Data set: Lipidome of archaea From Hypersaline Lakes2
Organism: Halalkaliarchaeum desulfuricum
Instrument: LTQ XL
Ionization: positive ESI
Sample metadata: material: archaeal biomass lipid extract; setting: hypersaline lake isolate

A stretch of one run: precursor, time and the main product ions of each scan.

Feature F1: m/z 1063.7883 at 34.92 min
265.2858 | 62; 309.2555 | 56; 310.2589 | 16; 311.3624 | 20; 339.1775 | 35; 341.3300 | 42; 353.3517 | 60; 383.3301 | 38; 384.3004 | 20; 385.4283 | 26; 397.4652 | 62; 441.3516 | 61; 485.3703 | 59; 529.3984 | 20; 559.4052 | 26; 573.3829 | 71; 574.3495 | 18; 605.6006 | 20; 617.4417 | 60; 647.4334 | 17; 661.5223 | 26; 691.2802 | 15; 723.3116 | 20; 749.5561 | 22; 753.6458 | 29; 793.6474 | 15; 811.5919 | 100; 812.6063 | 21; 823.5596 | 19; 867.7512 | 20; 885.5579 | 15; 929.6732 | 23; 973.6104 | 65; 975.7336 | 30; 1017.7968 | 45; 1019.7170 | 29

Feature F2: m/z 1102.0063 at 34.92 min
1000.9300 | 7; 1081.6926 | 8; 1099.8383 | 100

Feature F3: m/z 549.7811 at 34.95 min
273.9007 | 2; 317.6910 | 1; 356.1336 | 1; 377.9266 | 1; 399.8302 | 2; 406.2646 | 1; 415.0473 | 9; 531.5474 | 1; 532.5336 | 1; 540.2283 | 100; 540.9226 | 49; 541.6306 | 31; 542.6439 | 2

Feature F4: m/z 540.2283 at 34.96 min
155.1533 | 2; 177.0813 | 8; 199.2126 | 7; 221.1808 | 19; 221.8536 | 4; 251.8142 | 13; 265.1450 | 8; 295.7216 | 5; 309.1404 | 6; 318.3013 | 2; 332.9635 | 2; 333.8627 | 2; 339.3549 | 3; 341.3350 | 3; 353.1516 | 4; 354.7691 | 6; 355.6985 | 6; 370.8965 | 2; 375.4448 | 1; 376.9837 | 4; 377.9011 | 3; 385.2644 | 5; 393.1469 | 2; 399.0564 | 4; 399.9470 | 2; 406.4603 | 61; 414.9918 | 100; 415.9633 | 8; 420.9468 | 4; 496.2088 | 5; 497.0248 | 4; 503.4996 | 3; 518.0801 | 3; 519.0908 | 3; 520.4669 | 4; 531.4708 | 3

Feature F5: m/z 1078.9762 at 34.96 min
221.0636 | 1; 265.1836 | 5; 293.3321 | 1; 309.1877 | 5; 327.3187 | 1; 339.4126 | 3; 353.2136 | 5; 381.4266 | 2; 383.4109 | 5; 384.4327 | 1; 397.3891 | 4; 399.3471 | 1; 441.3095 | 5; 485.3972 | 5; 529.4137 | 3; 573.4098 | 2; 617.3630 | 3; 618.4774 | 1; 661.4493 | 2; 691.5160 | 1; 705.4179 | 1; 735.4146 | 1; 779.8087 | 1; 811.4523 | 4; 929.8142 | 1; 973.8823 | 1; 974.6910 | 2; 975.7626 | 1; 994.6087 | 3; 995.5762 | 4; 996.5999 | 15; 997.6113 | 3; 1017.8940 | 3; 1061.7410 | 100; 1062.7815 | 52; 1063.8744 | 13

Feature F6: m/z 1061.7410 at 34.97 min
265.2895 | 28; 275.3321 | 40; 309.3662 | 46; 339.2269 | 41; 355.4213 | 22; 381.4598 | 27; 383.2589 | 45; 384.2960 | 27; 397.3749 | 30; 441.3851 | 47; 469.4240 | 22; 485.2679 | 26; 515.5015 | 21; 529.4346 | 37; 537.7347 | 18; 559.2126 | 25; 573.3370 | 39; 617.1462 | 17; 661.5114 | 35; 679.3696 | 31; 691.4761 | 42; 705.3611 | 50; 709.7377 | 55; 724.5231 | 26; 736.6157 | 18; 749.7001 | 41; 753.6889 | 18; 779.4804 | 25; 793.4724 | 22; 811.5110 | 100; 841.7343 | 17; 885.7685 | 21; 973.6675 | 27; 999.6782 | 21; 1017.7332 | 30; 1018.7579 | 21

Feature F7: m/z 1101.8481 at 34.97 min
1001.0629 | 5; 1079.3832 | 4; 1099.9130 | 100

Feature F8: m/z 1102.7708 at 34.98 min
1099.9094 | 100

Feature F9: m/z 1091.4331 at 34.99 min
397.0636 | 1; 406.4146 | 2; 705.8234 | 1; 706.8756 | 1; 794.3392 | 3; 912.7131 | 3; 921.9391 | 1; 985.4653 | 1; 992.6531 | 2; 994.1135 | 14; 994.7600 | 100; 1022.8824 | 2; 1056.7284 | 1; 1070.8087 | 1; 1072.0154 | 4; 1072.8992 | 2; 1074.1598 | 7; 1075.7295 | 3; 1088.9607 | 11; 1089.8999 | 3

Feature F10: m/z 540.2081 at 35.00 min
133.1544 | 10; 177.1756 | 10; 199.2137 | 7; 221.2620 | 21; 229.8068 | 16; 265.3052 | 9; 273.8049 | 14; 295.7050 | 5; 309.2105 | 5; 333.7660 | 3; 339.3698 | 6; 341.3623 | 3; 353.3067 | 4; 354.8423 | 8; 355.9084 | 7; 362.2405 | 3; 371.0327 | 3; 377.0751 | 5; 378.0628 | 3; 383.1564 | 3; 385.4190 | 3; 397.3869 | 4; 398.6734 | 3; 399.6843 | 4; 406.4830 | 62; 407.4460 | 3; 415.0457 | 100; 415.9414 | 8; 421.0521 | 2; 496.1980 | 4; 497.0454 | 4; 518.1688 | 6; 518.9537 | 3; 519.7608 | 2; 520.5627 | 7; 531.6086 | 3

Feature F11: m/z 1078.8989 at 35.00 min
221.1851 | 1; 265.1685 | 4; 309.2619 | 4; 339.3997 | 4; 353.2767 | 5; 383.4450 | 4; 397.3441 | 4; 441.3020 | 3; 471.2810 | 1; 485.3568 | 3; 515.3651 | 1; 529.3252 | 4; 559.2813 | 1; 573.4852 | 3; 574.4288 | 1; 603.5126 | 1; 617.4551 | 2; 661.4964 | 2; 691.4882 | 1; 705.5206 | 1; 753.6088 | 1; 811.5815 | 4; 812.5710 | 2; 823.3655 | 1; 973.7444 | 2; 994.6066 | 3; 995.6502 | 3; 996.6823 | 16; 997.8315 | 3; 998.8922 | 2; 1017.7912 | 3; 1018.7623 | 2; 1061.7217 | 100; 1062.7465 | 53; 1063.8320 | 1

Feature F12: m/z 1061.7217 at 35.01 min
221.1973 | 23; 265.2391 | 16; 267.2311 | 15; 293.2850 | 37; 309.2800 | 59; 339.3082 | 34; 353.2851 | 60; 383.4048 | 62; 397.2507 | 34; 441.3506 | 50; 485.4385 | 61; 529.2138 | 24; 559.5045 | 20; 560.6210 | 30; 573.6080 | 35; 576.6379 | 13; 577.5544 | 25; 617.3881 | 88; 621.5342 | 19; 647.4362 | 19; 661.4673 | 35; 662.4987 | 17; 691.3019 | 24; 767.6904 | 21; 779.7430 | 40; 797.6722 | 22; 811.6188 | 100; 823.1677 | 19; 841.5946 | 35; 867.5815 | 28; 955.6553 | 19; 956.6755 | 17; 973.7187 | 32; 974.7742 | 42; 1017.8055 | 55; 1018.9224 | 44
